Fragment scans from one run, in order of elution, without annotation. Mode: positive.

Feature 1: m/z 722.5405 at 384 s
719.2983 63
706.4918 85
705.4730 102
380.1550 219
379.1491 999
366.1408 110
365.1327 356
327.2301 66
267.0683 66
184.1217 66

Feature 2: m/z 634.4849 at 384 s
632.3477 86
618.4228 132
617.4230 196
491.2827 118
338.1071 268
337.2198 101
337.1044 999
291.2269 89
275.1547 104
135.0810 92

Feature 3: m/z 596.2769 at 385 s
369.1353 152
365.1326 104
342.1091 125
341.1021 442
221.1139 152
194.0872 120
193.0852 527
163.0753 980
149.0589 999
105.0331 525

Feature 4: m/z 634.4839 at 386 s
620.4280 255
618.4274 469
617.4288 898
491.2842 261
365.1359 503
338.1103 261
337.1064 999
319.2157 382
291.2290 255
177.1103 382

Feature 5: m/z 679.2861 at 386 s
679.2782 47
662.4515 44
661.4578 50
435.8823 34
366.1397 327
365.1361 999
363.2514 48
339.1124 62
338.1084 98
337.1047 515

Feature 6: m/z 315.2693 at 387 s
297.2441 141
286.1736 92
252.2416 128
205.1944 95
189.1470 95
151.0595 85
150.0620 190
149.0589 999
118.0878 92
105.0341 305

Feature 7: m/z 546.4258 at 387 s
530.3752 318
529.3743 999
404.2473 106
403.2316 173
337.1071 102
335.2556 118
291.2292 108
177.1098 210
133.0894 126
131.0717 86

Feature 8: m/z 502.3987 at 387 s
486.3571 224
485.3459 625
424.3660 300
408.3350 162
407.3349 999
359.2045 411
335.2619 169
291.2282 242
177.1133 196
133.0863 190

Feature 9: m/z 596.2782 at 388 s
399.1408 135
341.1008 291
221.1167 128
193.0852 407
164.0785 176
163.0758 999
150.0636 116
149.0594 712
106.0353 99
105.0340 558

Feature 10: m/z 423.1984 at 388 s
421.2773 300
420.2796 999
408.3758 267
407.3331 355
364.1644 278
318.2111 289
192.1009 300
164.0754 267
163.0791 289
132.0821 255

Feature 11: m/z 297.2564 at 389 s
261.2206 427
243.2117 143
234.2271 211
233.2261 999
167.1437 375
151.1474 143
149.1317 137
135.1174 178
123.1163 149
121.1001 217

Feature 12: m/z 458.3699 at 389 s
442.3227 251
441.3232 621
413.3329 144
316.1858 148
315.1806 999
253.1393 132
221.1398 152
209.1162 160
177.1102 173
133.0851 218

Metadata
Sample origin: Homo sapiens
Mass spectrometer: maXis
Material: skin swab
Dataset: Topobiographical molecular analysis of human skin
